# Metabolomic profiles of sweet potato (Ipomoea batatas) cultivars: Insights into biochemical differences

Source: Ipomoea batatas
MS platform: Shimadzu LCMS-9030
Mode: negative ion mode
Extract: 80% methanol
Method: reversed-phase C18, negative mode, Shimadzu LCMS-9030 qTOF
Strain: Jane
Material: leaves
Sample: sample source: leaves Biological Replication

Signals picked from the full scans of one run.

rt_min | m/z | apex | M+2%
3.51 | 723.1788 | 9.4e2 | -
3.51 | 442.1654 | 1.1e3 | -
3.51 | 353.4161 | 1.1e3 | -
3.51 | 353.9172 | 1.1e3 | -
3.52 | 533.2543 | 1.3e3 | -
3.52 | 354.3447 | 1.3e3 | -
3.52 | 355.2053 | 1.1e3 | -
3.52 | 675.0882 | 2.0e3 | -
3.52 | 751.1486 | 2.0e3 | -
3.52 | 760.0972 | 2.0e3 | -
3.52 | 659.1651 | 1.9e3 | -
3.52 | 353.3892 | 1.6e3 | -
3.52 | 354.3660 | 1.3e3 | -
3.52 | 733.1644 | 9.7e2 | -
3.52 | 353.5962 | 1.8e3 | -
3.52 | 353.6559 | 1.6e3 | -
3.52 | 354.4577 | 1.5e3 | -
3.52 | 353.6788 | 1.5e3 | -
3.52 | 353.3684 | 1.3e3 | -
3.52 | 453.0120 | 1.1e3 | -
3.53 | 745.1389 | 1.8e3 | -
3.53 | 353.4852 | 1.7e3 | -
3.53 | 708.3167 | 1.7e3 | -
3.53 | 353.5540 | 1.6e3 | -
3.53 | 354.3252 | 1.4e3 | -
3.53 | 353.7699 | 1.0e3 | -
3.53 | 354.2084 | 2.4e3 | -
3.53 | 715.1703 | 2.1e3 | -
3.53 | 353.7877 | 1.4e3 | -
3.53 | 354.4836 | 1.1e3 | -
3.53 | 353.6221 | 1.1e3 | -
3.53 | 353.9445 | 1.1e3 | -
3.53 | 354.0542 | 1.3e3 | -
3.53 | 487.2419 | 1.3e3 | -
3.53 | 354.4108 | 1.2e3 | -
3.53 | 353.6504 | 1.0e3 | -
3.53 | 354.8401 | 9.7e2 | -
3.54 | 461.1672 | 2.9e3 | -
3.54 | 676.1466 | 2.1e3 | -
3.54 | 354.2318 | 1.6e3 | -
3.54 | 354.4328 | 1.2e3 | -
3.54 | 733.1417 | 1.3e3 | -
3.54 | 354.2771 | 1.2e3 | -
3.54 | 354.5141 | 1.1e3 | -
3.55 | 243.1715 | 1.7e3 | -
3.55 | 354.3023 | 1.5e3 | -
3.55 | 737.1916 | 9.7e2 | -
3.55 | 785.1551 | 1.8e3 | -
3.55 | 708.3347 | 1.8e3 | -
3.55 | 622.1253 | 1.4e3 | -
3.55 | 663.1426 | 1.2e3 | -
3.55 | 387.1288 | 1.6e3 | -
3.55 | 516.1427 | 9.8e2 | -
3.56 | 336.1092 | 2.8e3 | -
3.56 | 756.1785 | 1.2e3 | -
3.56 | 313.0718 | 2.5e3 | -
3.56 | 613.1356 | 2.1e3 | -
3.56 | 734.1913 | 1.4e3 | -
3.56 | 354.1870 | 1.0e3 | -
3.56 | 648.1833 | 1.5e3 | -
3.56 | 336.0809 | 1.2e3 | -
3.57 | 407.1689 | 3.0e3 | -
3.57 | 353.2214 | 2.9e3 | -
3.57 | 353.4277 | 1.5e3 | -
3.57 | 473.0731 | 1.5e3 | -
3.57 | 659.2029 | 1.2e3 | -
3.57 | 353.3057 | 1.2e3 | -
3.57 | 668.1617 | 1.0e3 | -
3.57 | 429.2360 | 9.4e2 | -
3.57 | 404.1503 | 3.0e3 | -
3.57 | 319.0859 | 1.8e3 | -
3.57 | 713.1689 | 1.8e3 | -
3.57 | 652.1712 | 1.3e3 | -
3.57 | 907.1925 | 1.2e3 | -
3.57 | 345.1194 | 1.2e3 | -
3.57 | 430.1394 | 1.0e3 | -
3.58 | 191.0177 | 3.8e3 | -
3.58 | 650.1522 | 2.0e3 | -
3.58 | 294.0883 | 1.5e3 | -
3.58 | 408.1662 | 1.3e3 | -
3.58 | 353.1994 | 1.8e3 | -
3.58 | 353.4435 | 1.7e3 | -
3.58 | 509.1304 | 1.6e3 | -
3.59 | 547.1105 | 2.7e3 | -
3.59 | 475.1456 | 1.1e3 | -
3.59 | 617.1920 | 2.4e3 | -
3.59 | 532.2553 | 2.0e3 | -
3.59 | 631.1335 | 1.1e3 | -
3.59 | 361.1298 | 1.0e3 | -
3.59 | 275.1140 | 9.7e2 | -
3.59 | 373.1294 | 1.1e3 | -
3.60 | 826.2196 | 3.5e3 | -
3.60 | 391.1403 | 2.5e3 | -
3.60 | 521.1302 | 2.2e3 | -
3.60 | 433.2084 | 1.6e3 | -
3.60 | 639.1576 | 1.5e3 | -
3.60 | 621.1571 | 1.4e3 | -
3.60 | 888.2307 | 1.3e3 | -
3.60 | 765.1879 | 1.0e3 | -
3.60 | 437.1455 | 3.2e3 | -
